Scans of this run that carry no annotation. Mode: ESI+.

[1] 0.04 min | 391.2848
374.195 2
373.161 7
346.393 2
328.263 2
280.084 3
279.195 93
261.081 24
259.729 2
167.053 22
149.059 100
113.139 39

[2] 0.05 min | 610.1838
418.995 7
415.037 10
400.984 10
355.070 100
344.976 4
299.062 20
285.010 28
281.051 13
266.999 3
239.095 12
225.043 3
221.084 26
167.055 4
149.045 16

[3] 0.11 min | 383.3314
374.198 5
366.395 16
365.340 100
353.665 7
342.012 8
341.169 4
339.133 5
338.189 10
337.159 6
328.135 6
327.297 18
325.383 5
323.151 5
321.162 6
271.328 18
261.325 6
257.274 5
256.204 4
243.204 4
213.201 4
189.173 7
183.188 5
163.132 22
161.143 6
157.087 9
155.187 4
149.114 5
135.132 9

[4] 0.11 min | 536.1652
415.037 19
359.028 14
355.071 3
344.977 31
341.019 8
326.966 9
299.062 100
283.031 2
281.051 72
239.095 6
225.043 7
223.063 10
221.084 12
193.049 3
167.056 14
149.045 65
147.066 4

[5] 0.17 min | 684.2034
489.058 3
475.005 5
429.088 33
418.993 7
415.034 3
400.985 10
359.028 100
355.070 70
341.018 59
324.986 2
299.062 17
295.101 3
285.010 18
281.051 12
239.095 15
225.043 29
223.063 5
221.084 34
207.031 3
167.056 7
149.045 28

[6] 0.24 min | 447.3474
431.267 34
430.310 7
429.235 19
418.495 2
411.327 12
407.079 5
402.482 8
387.768 2
386.698 2
385.206 4
384.258 15
375.350 3
366.217 4
348.285 3
342.344 3
341.302 3
338.278 2
307.282 39
295.191 2
289.975 2
289.263 100
275.255 3
167.143 3
148.974 16
141.153 83
99.125 22
85.119 28

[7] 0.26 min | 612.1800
420.994 22
417.029 9
402.982 37
401.984 9
400.983 8
357.068 100
356.071 43
355.070 65
346.974 17
344.973 9
301.059 30
299.062 41
287.007 71
286.010 40
285.010 94
283.048 20
282.052 14
281.052 23
268.996 7
241.092 13
239.095 34
225.044 7
223.081 28
222.085 17
221.084 55
167.055 18
151.041 12
149.045 64

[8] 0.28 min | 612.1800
595.172 9
594.373 7
579.268 8
373.275 4
372.194 2
371.182 2
357.105 100
356.089 37
355.107 63
283.102 3
282.045 2
281.075 5
267.061 3
223.253 2
222.146 2
221.249 3

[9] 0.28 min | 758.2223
731.379 4
680.202 4
618.268 4
604.941 4
487.973 4
462.977 5
460.936 4
429.087 18
415.037 61
400.991 7
359.029 79
355.070 42
344.976 21
341.019 44
299.062 100
285.010 19
281.051 78
264.294 4
239.095 20
225.043 33
221.084 49
218.759 4
184.073 19
167.055 17
149.045 66
147.063 4
116.018 4
115.841 4

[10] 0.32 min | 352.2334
352.238 100
335.295 9
258.806 5
201.798 5
174.894 5
173.160 5
138.965 6
131.070 9
123.080 8
107.023 6
101.060 15
99.044 8
97.065 12
95.086 9

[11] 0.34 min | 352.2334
336.411 6
335.223 29
334.270 100
311.971 4
311.181 11
310.337 5
309.081 5
307.336 19
294.349 4
292.334 4
289.221 74
288.281 10
278.336 20
275.336 5
271.290 5
262.051 5
231.294 9
220.236 3
181.232 8
141.167 6
139.121 8
131.066 14
125.157 11
123.125 6
115.100 3
113.979 4
101.123 15
57.065 4

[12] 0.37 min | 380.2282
363.238 59
362.276 100
357.216 4
353.354 7
345.316 4
344.022 5
338.738 12
335.326 24
326.356 4
320.248 10
317.228 25
306.373 19
305.105 5
299.115 10
285.103 6
283.311 5
267.284 12
255.268 4
219.268 5
183.127 6
171.162 6
167.185 6
149.045 6
115.094 10
113.143 8
111.098 5
109.101 8
97.046 8

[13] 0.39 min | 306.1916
290.114 11
289.271 96
278.859 19
271.335 54
264.288 45
261.163 74
250.284 51
246.287 34
243.145 100
232.202 13
226.149 8
197.140 13
194.217 12
192.922 16
180.127 14
169.094 27
168.153 12
165.095 14
163.078 20
155.077 31
142.932 54
141.170 19
137.957 33
137.100 29
113.075 9
109.114 11
97.121 20
83.048 13

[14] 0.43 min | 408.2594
391.835 6
391.081 26
390.187 45
371.663 4
364.394 8
363.265 100
349.096 8
348.065 9
345.254 66
342.954 4
335.163 4
334.328 4
327.275 13
311.293 5
278.296 9
231.135 5
210.160 4
179.204 5
169.221 4
157.196 9
150.984 6
145.902 4
141.156 6
127.159 5
111.084 6
101.115 5
99.088 6
93.045 4

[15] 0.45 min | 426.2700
426.271 25
409.389 33
408.272 100
391.321 8
384.887 6
382.978 6
382.138 10
381.127 15
367.182 7
366.013 7
363.183 18
352.225 14
346.051 7
345.326 8
338.294 6
329.169 16
313.252 7
295.262 11
294.294 6
227.238 6
171.089 9
157.023 8
141.043 6
123.068 18
115.050 8
113.114 5
101.138 5
99.093 9

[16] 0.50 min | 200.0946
183.157 37
182.138 50
176.976 2
172.085 7
165.058 9
159.935 62
159.000 100
158.093 16
142.116 4
139.874 37
137.039 5
106.090 4
70.081 5

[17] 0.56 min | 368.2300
351.359 30
350.341 100
342.385 3
333.337 9
332.272 13
328.261 4
327.206 17
324.198 7
323.257 22
310.231 14
309.179 17
305.319 9
295.107 6
294.113 23
287.155 6
279.209 3
255.158 3
252.303 6
251.218 6
235.208 5
225.237 7
207.120 22
205.160 5
197.206 3
169.090 3
125.069 5
123.053 3
111.136 7

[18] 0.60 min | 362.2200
346.144 4
345.094 100
344.397 74
327.260 14
321.980 5
320.967 15
319.179 8
318.016 23
317.211 57
303.115 12
302.193 10
299.203 53
298.228 6
284.971 7
281.284 17
271.260 3
265.068 13
264.095 7
261.257 5
243.247 4
233.182 6
231.178 4
221.793 5
214.155 8
141.183 17
125.147 6
111.088 4
99.016 3

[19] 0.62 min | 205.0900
205.087 100
187.924 25
187.112 38
182.914 42
182.011 19
181.979 12
178.961 23
177.092 27
164.002 56
163.968 51
163.112 19
163.099 8
163.027 18
162.928 15
161.985 13
159.117 18
121.100 14
117.886 11
106.941 8

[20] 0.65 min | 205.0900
187.994 3
187.036 14
164.008 100
162.945 40
159.167 4
147.099 12
145.041 17
125.094 7
121.115 6
109.148 11

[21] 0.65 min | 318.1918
258.839 55
225.962 45
117.959 97
99.044 100

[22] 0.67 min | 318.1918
302.009 18
301.117 100
300.292 51
286.347 14
276.990 21
276.111 22
274.183 7
273.255 56
259.058 9
258.163 19
255.969 11
255.218 73
243.223 21
239.244 24
198.939 8
183.104 12
171.108 9
169.120 29
168.209 7
157.204 7
155.154 7
153.159 12
143.075 9
126.971 9
121.081 7
112.971 12
111.086 7
101.012 14

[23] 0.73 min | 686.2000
669.132 9
667.941 5
653.359 3
630.546 2
447.178 8
446.274 3
431.939 3
431.109 100
430.141 34
429.128 44
371.080 3
357.076 13
356.221 8
355.078 10
343.032 10
342.062 6
341.098 8
223.148 2
221.168 4

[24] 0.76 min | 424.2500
416.147 12
407.304 21
406.387 100
389.247 5
388.250 5
382.732 13
380.991 17
378.717 22
361.208 17
351.374 7
350.265 17
345.285 4
343.276 12
327.072 6
326.158 8
291.299 7
260.279 5
259.090 5
251.191 6
241.231 9
234.235 5
229.249 4
184.102 4
155.105 7
123.086 7
113.080 5
107.138 4
97.060 9

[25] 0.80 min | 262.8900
246.024 16
245.271 100
244.184 7
236.057 2
235.275 3
227.114 3
222.100 19
220.170 5
219.164 10
218.152 8
204.122 5
187.129 3
165.032 3
145.114 3
137.141 2
132.977 6
132.112 57
123.150 6

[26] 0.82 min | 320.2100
303.762 3
302.936 52
302.204 26
288.269 4
279.886 4
278.839 100
277.227 8
275.934 22
275.143 23
274.107 6
260.989 10
259.844 5
257.897 3
257.073 24
243.057 14
221.017 4
199.180 6
183.105 4
181.100 3
179.181 7
169.105 3
166.040 3
165.097 6
164.132 6
157.091 9
137.169 4
127.073 5
125.023 5

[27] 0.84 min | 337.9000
321.358 100
297.265 5
293.277 10
282.313 6
279.246 7
278.248 4
275.286 4
268.290 7
246.198 5
232.100 2
207.217 4
193.224 4
184.167 3
153.109 2
128.144 3
125.155 4
114.072 3
81.068 3

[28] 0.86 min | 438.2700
422.879 5
421.922 22
421.138 100
420.171 67
410.383 6
397.071 23
396.021 7
395.090 5
394.299 8
393.148 25
383.215 40
378.980 24
375.124 13
350.276 8
341.128 18
339.654 5
334.870 14
329.160 8
278.348 5
171.175 14
168.992 9
167.166 8
157.129 5
123.046 15
115.056 10
113.100 17
111.105 6
97.125 16

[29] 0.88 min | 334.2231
317.295 87
294.271 33
293.044 9
292.322 12
290.193 34
289.252 52
276.224 27
274.877 24
274.245 12
271.269 100
269.239 10
260.257 9
255.274 7
253.315 38
241.114 9
232.165 16
229.204 13
201.132 7
195.200 10
179.078 7
177.208 12
169.142 13
153.076 12
149.069 14
141.176 16
134.941 21
115.022 14
111.137 18

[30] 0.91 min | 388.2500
372.104 3
371.278 100
370.385 6
343.153 11
325.233 15

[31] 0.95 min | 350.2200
333.148 46
332.262 100
315.244 10
309.883 10
308.342 11
307.329 20
305.266 19
293.298 15
291.210 10
290.189 13
287.128 61
276.306 11
275.112 7
269.327 17
252.732 20
248.226 14
247.083 8
233.840 10
220.237 16
204.220 8
193.191 16
190.220 8
168.968 10
166.199 8
113.116 12
99.082 17
97.124 13
83.069 7

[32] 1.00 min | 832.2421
795.704 5
740.573 5
633.701 5
605.519 5
447.225 6
429.090 9
429.003 5
415.038 19
403.126 4
400.983 7
359.028 27
355.070 100
344.976 9
341.016 16
328.912 6
299.062 44
285.010 25
284.209 5
281.052 35
239.095 19
225.042 17
221.084 38
149.045 41
101.874 4

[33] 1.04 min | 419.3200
403.150 19
402.131 58
401.081 39
378.873 55
375.880 13
374.455 39
373.427 12
360.127 6
359.056 24
357.305 15
356.358 9
345.395 11
343.256 6
338.355 6
335.135 7
322.168 6
321.042 16
311.662 8
301.216 5
293.274 52
287.270 8
275.221 100
230.241 6
198.153 5
171.118 8
167.183 8
141.170 10
127.155 71

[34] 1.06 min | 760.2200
743.045 10
742.037 7
722.651 3
715.159 4
702.371 4
701.215 4
698.807 5
695.228 3
664.046 3
590.565 4
568.713 4
505.956 5
505.175 100
504.171 29
503.203 33
431.237 44
430.256 15
429.166 32
421.372 4
417.145 6
355.048 4
343.156 8
341.059 14
283.033 34
282.069 25
281.138 70
220.978 6
184.062 9

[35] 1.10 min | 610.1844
418.995 7
415.037 10
400.984 11
355.070 100
344.976 4
299.062 20
285.010 28
281.051 14
266.999 4
239.095 12
225.043 3
221.084 27
167.055 3
149.045 16

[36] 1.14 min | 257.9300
257.933 100
249.836 3
248.722 3
234.897 10
216.890 5
103.122 3
98.973 3

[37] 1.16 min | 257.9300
241.178 100
240.294 28
228.207 2
226.112 3
223.216 7
216.925 24
216.088 14
213.216 5
212.160 8
200.048 5
197.124 2
186.199 4
185.193 3
184.178 3
170.153 2
155.176 2
146.155 3
143.187 3
104.093 2

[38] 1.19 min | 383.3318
367.060 8
366.182 26
365.286 100
351.285 6
341.969 12
339.287 5
327.302 14
325.405 7
323.009 16
320.669 6
299.258 6
285.159 8
271.238 19
265.210 6
257.164 5
247.202 80
221.150 7
217.218 4
215.243 5
211.186 7
191.172 9
190.175 8
175.139 7
161.065 5
149.101 12
147.135 9
135.005 8
121.084 7

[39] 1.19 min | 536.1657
415.036 49
359.028 18
355.069 2
344.976 25
341.017 11
326.965 5
299.062 100
281.051 75
239.095 6
225.042 4
223.063 10
221.084 12
193.049 5
167.055 14
149.045 62
147.066 4

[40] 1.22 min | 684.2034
489.051 3
475.002 5
429.089 39
418.995 7
415.036 3
400.984 9
359.028 100
355.070 62
342.998 4
341.018 63
324.987 2
299.061 17
295.102 3
285.010 20
281.051 12
267.000 3
239.095 22
225.043 28
223.064 6
221.084 38
207.031 3
167.055 7
149.045 29

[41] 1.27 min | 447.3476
431.229 22
430.111 11
429.017 13
412.318 6
406.886 2
402.409 14
390.099 4
388.703 5
387.010 7
384.326 2
371.426 3
367.951 2
363.304 4
339.304 3
312.242 2
307.139 34
292.262 2
291.221 3
289.134 100
287.033 2
248.033 3
238.248 3
167.002 3
149.104 9
141.182 68
126.081 2
85.106 14

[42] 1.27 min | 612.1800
420.993 9
417.036 13
416.041 4
402.983 11
401.988 6
357.068 100
356.070 36
355.070 61
346.974 6
301.060 12
300.062 8
299.061 14
287.006 18
286.010 12
285.010 26
283.048 9
282.051 5
281.051 11
266.999 4
241.090 4
240.095 3
239.095 11
223.080 11
222.085 8
221.084 30
167.055 4
151.042 5
149.045 26

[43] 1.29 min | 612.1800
595.326 10
594.139 7
579.255 8
566.827 3
552.310 2
373.157 5
371.177 3
357.128 100
356.084 42
355.096 47
283.114 3
282.093 2
281.154 6
267.062 3
221.165 6

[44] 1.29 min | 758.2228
743.160 3
597.517 3
543.045 3
474.999 7
434.810 3
429.348 4
429.087 19
415.036 55
359.028 70
355.070 39
344.976 21
341.018 42
299.062 100
295.102 5
294.698 3
285.010 11
281.051 82
239.094 18
225.042 37
221.084 50
220.929 3
184.073 12
167.918 3
167.056 12
149.045 62
145.889 3
116.988 4
91.085 3

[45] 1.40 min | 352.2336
336.367 6
335.134 51
334.294 100
326.284 4
311.893 11
309.081 8
308.196 4
307.262 7
295.213 7
294.256 7
292.362 7
289.053 94
282.280 5
278.234 21
271.229 5
255.299 15
171.059 5
141.084 7
135.024 4
130.832 10
125.136 8
123.075 9
115.032 4
113.076 26
111.096 16
101.086 26
97.089 11
85.107 4

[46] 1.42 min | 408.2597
400.051 8
392.104 6
391.324 28
390.414 66
372.975 21
364.050 7
363.316 100
362.420 9
350.069 10
348.271 6
345.311 56
334.366 10
311.165 13
301.079 5
288.205 4
287.212 7
278.292 15
245.155 7
211.121 5
184.796 8
181.187 7
165.127 6
157.166 14
143.166 5
123.144 10
115.148 11
99.082 13
91.118 5

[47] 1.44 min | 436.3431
428.373 2
419.936 2
419.151 14
418.269 10
409.175 2
404.322 2
394.769 3
391.309 100
378.091 3
376.671 4
373.268 11
339.052 4
325.049 3
323.016 5
313.255 3
285.264 3
234.289 3
141.182 2
122.953 2
111.103 2

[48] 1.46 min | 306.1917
289.077 74
288.270 100
278.228 12
271.118 8
266.045 14
261.310 50
260.265 15
253.224 9
250.197 8
232.250 46
226.151 14
225.240 8
201.132 10
190.058 13
142.038 24
138.002 25
137.052 8
113.056 15
109.121 27

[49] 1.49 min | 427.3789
410.442 5
409.314 14
395.401 2
383.718 3
382.448 2
381.445 4
330.283 2
315.308 33
297.273 8
295.357 3
287.310 27
269.231 100
203.202 3
185.172 25
129.047 13
111.108 6

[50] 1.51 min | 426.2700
409.301 50
408.312 100
406.034 6
404.953 8
384.854 6
380.951 37
368.103 7
367.008 11
366.218 8
363.359 13
352.336 9
350.261 10
345.133 13
333.681 9
329.186 14
328.347 8
313.336 13
298.126 8
296.225 6
295.160 9
294.272 11
269.274 6
220.181 7
210.143 6
155.132 6
123.151 16
113.097 7
97.025 14

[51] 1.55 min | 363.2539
346.213 11
345.047 50
327.298 3
323.033 3
322.020 5
320.149 3
319.202 3
318.391 5
305.263 2
278.979 4
275.220 2
265.197 29
247.091 100
149.053 22
99.082 48

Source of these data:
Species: Mus musculus; MERS coronavirus
Mass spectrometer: LTQ Orbitrap Velos
Preparation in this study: MPLEx chloroform/methanol extraction of lung homogenate; lipid (organic) phase analysed by LC-MS/MS on an LTQ Orbitrap Velos, positive mode, HSS T3 column.
Study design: Lipidomics of lungs from hDPP4 transgenic mice infected with mouse-adapted icMERS-CoV at two doses, compared with mock-infected controls, sampled on days 2, 4 and 7. The study is part of a multi-omics compendium of host responses to viral infection.
Sample: strain: C57BL/6J-hDPP4; material: lung; time: day 7; treatment: icMERS-CoV MA1 infection, 5x10^6 pfu; dose: 5x10^6 pfu; method: lipidomics LC-MS/MS positive mode, LTQ Orbitrap Velos, HSS T3
Dataset: Mouse lung lipidome response to an icMERS coronavirus MM001
